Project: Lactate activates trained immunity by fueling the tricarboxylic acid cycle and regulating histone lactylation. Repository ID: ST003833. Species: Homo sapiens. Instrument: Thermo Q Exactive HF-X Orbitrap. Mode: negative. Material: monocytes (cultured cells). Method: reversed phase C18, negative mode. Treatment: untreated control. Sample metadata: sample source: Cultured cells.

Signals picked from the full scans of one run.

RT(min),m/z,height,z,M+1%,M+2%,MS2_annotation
10.37,279.9512,9.0e4,-,-,-,
10.37,282.5556,8.5e4,-,-,-,
10.37,375.2581,8.3e4,-,-,-,
10.37,231.9320,8.1e4,-,-,-,
10.37,341.2702,6.7e4,-,-,-,
10.38,281.2489,8.0e7,1,20,2,
10.38,377.2733,6.2e7,1,26,3,
10.38,391.2889,6.1e6,1,19,2,
10.38,367.2451,4.8e6,1,16,37,
10.38,293.1763,1.3e6,1,16,2,
10.38,327.2547,1.3e6,1,18,-,
10.38,381.2600,3.2e5,1,15,34,
10.38,311.1690,3.0e5,1,15,3,C17H27O3S-
10.38,168.9492,2.5e5,1,3,-,
10.38,325.1849,2.3e5,1,18,-,
10.38,325.2755,2.1e5,1,23,-,
10.38,338.1978,2.0e5,-,-,-,
10.38,339.2007,1.9e5,1,16,-,
10.38,378.2616,1.2e5,-,-,-,
10.38,359.2632,1.1e5,-,-,-,
10.38,236.1058,9.3e4,-,-,-,
10.38,351.2908,9.1e4,-,-,-,
10.38,265.1485,8.9e4,1,14,-,
10.38,394.2632,7.9e4,1,24,-,
10.38,242.1765,7.9e4,1,15,-,
10.38,363.2583,7.1e4,-,-,-,
10.38,378.2873,7.1e4,-,-,-,
10.38,221.1550,7.0e4,1,13,-,
10.38,376.9280,5.9e4,1,26,-,
10.41,331.2648,1.8e7,1,25,3,
10.41,399.2521,1.3e5,-,-,-,
10.49,319.2648,6.1e4,1,21,-,
10.53,307.2647,4.3e6,1,22,2,
10.53,375.2528,1.8e5,1,21,-,
10.54,269.2489,3.4e5,1,18,1,
10.54,168.9492,6.7e4,-,-,-,
10.57,367.2454,8.9e5,1,16,33,
10.57,377.2611,1.1e5,1,27,-,
10.59,165.9795,6.7e4,-,-,-,
10.62,357.2810,1.0e6,1,25,3,
10.63,372.3133,1.6e5,1,23,-,
10.65,295.2648,5.6e5,1,21,2,
10.65,165.9795,6.6e4,-,-,-,
10.72,393.2782,1.6e5,1,21,32,
10.72,165.9795,8.1e4,-,-,-,
10.72,377.2621,7.1e4,-,-,-,
10.72,168.9492,6.7e4,-,-,-,
10.79,333.2806,1.4e6,1,24,3,C22H37O2-
10.80,383.2966,1.4e5,1,28,4,
10.80,165.9795,8.1e4,-,-,-,
10.85,393.2785,2.2e6,1,22,32,
10.85,180.9856,6.0e4,1,5,-,
10.86,283.2646,1.3e7,1,20,2,
10.86,351.2525,4.0e5,1,20,2,
10.86,329.2704,3.1e5,1,20,6,
10.86,168.9492,1.7e5,1,3,-,
10.86,311.1691,9.7e4,1,17,5,C17H27O3S-
10.86,325.1849,8.8e4,1,18,5,
10.86,339.2009,7.1e4,1,18,4,
10.87,248.9609,8.2e4,1,5,-,
10.88,381.2608,3.5e5,1,18,32,
10.92,393.2860,1.0e5,-,-,-,
10.95,359.2964,5.9e5,1,26,3,
10.97,309.2804,7.0e6,1,22,2,
10.97,377.2685,1.4e5,1,31,-,
10.97,355.2862,1.1e5,1,20,-,
11.10,281.2490,2.4e5,-,-,-,
11.11,297.2804,5.9e4,1,20,-,
11.18,335.2963,3.7e5,1,23,2,
11.20,385.3123,6.7e4,1,30,5,
11.23,297.2805,2.2e5,1,21,2,
11.36,323.2963,1.9e5,1,22,3,
11.41,165.9795,1.0e5,-,-,-,
11.45,346.1780,1.5e5,1,18,2,
11.49,248.9608,8.6e4,1,5,2,
11.50,168.9492,6.6e4,-,-,-,
11.51,377.2737,1.2e6,1,18,4,
11.51,367.2450,1.3e5,-,-,-,
11.53,168.9492,7.0e4,-,-,-,
11.65,293.1763,6.2e5,-,-,-,
11.66,232.0441,7.4e4,-,-,-,
11.68,311.2961,3.0e5,1,21,2,
11.81,337.3118,1.2e6,1,25,3,
12.00,165.9795,7.7e4,-,-,-,
12.06,232.0441,6.5e4,-,-,-,
12.10,363.3276,1.1e5,1,25,3,
12.38,351.3276,1.1e5,1,23,2,
12.44,378.2775,7.4e4,-,-,-,
12.45,165.9795,7.6e4,1,8,-,
12.47,232.0441,7.1e4,-,-,-,
12.87,254.9173,6.3e4,1,3,4,
12.87,216.9098,5.9e4,-,-,-,
12.88,191.0202,2.2e5,1,7,2,Citric acid; C6H8O7 [M-H]-
12.88,238.8704,5.9e4,-,-,-,
12.90,234.8726,1.0e5,-,-,-,
12.92,237.8716,2.0e5,-,-,-,
12.92,234.8726,1.9e5,-,-,-,
12.99,240.8711,4.2e5,-,-,-,
12.99,238.8705,3.0e5,-,-,-,
12.99,237.8716,2.9e5,-,-,-,
12.99,234.8726,2.5e5,-,-,-,
12.99,239.8718,1.6e5,-,-,-,
12.99,242.8730,1.6e5,-,-,-,
12.99,236.8709,1.6e5,-,-,-,
13.03,172.9584,1.4e5,-,-,-,
13.05,174.9566,8.4e4,-,-,-,
13.10,312.8561,6.6e4,1,3,-,
13.10,172.9584,2.2e5,-,-,-,
13.14,208.9351,6.1e4,-,-,-,
13.17,208.9351,7.4e4,-,-,-,
13.25,172.9584,3.6e5,-,-,-,
13.33,336.8991,1.7e5,-,-,-,
13.33,172.9584,4.0e5,-,-,-,
13.33,276.9320,6.1e4,-,-,-,
13.38,172.9584,4.1e5,-,-,-,
13.39,234.8725,1.2e5,-,-,-,
13.47,172.9584,4.0e5,-,-,-,
13.50,190.9289,6.0e4,-,-,-,
13.66,172.9583,4.3e5,-,-,-,
13.66,154.9479,6.2e4,-,-,-,
13.90,172.9583,3.8e5,-,-,-,
13.90,234.8725,1.0e5,-,-,-,
13.98,172.9583,3.7e5,1,0,-,
14.17,172.9584,3.5e5,-,-,-,
14.24,172.9584,3.3e5,-,-,-,
14.33,172.9584,3.2e5,-,-,-,
14.42,172.9584,3.2e5,-,-,-,
14.61,172.9584,2.9e5,-,-,-,
14.82,172.9584,2.9e5,-,-,-,
14.89,172.9584,2.8e5,-,-,-,
14.94,172.9584,2.8e5,-,-,-,
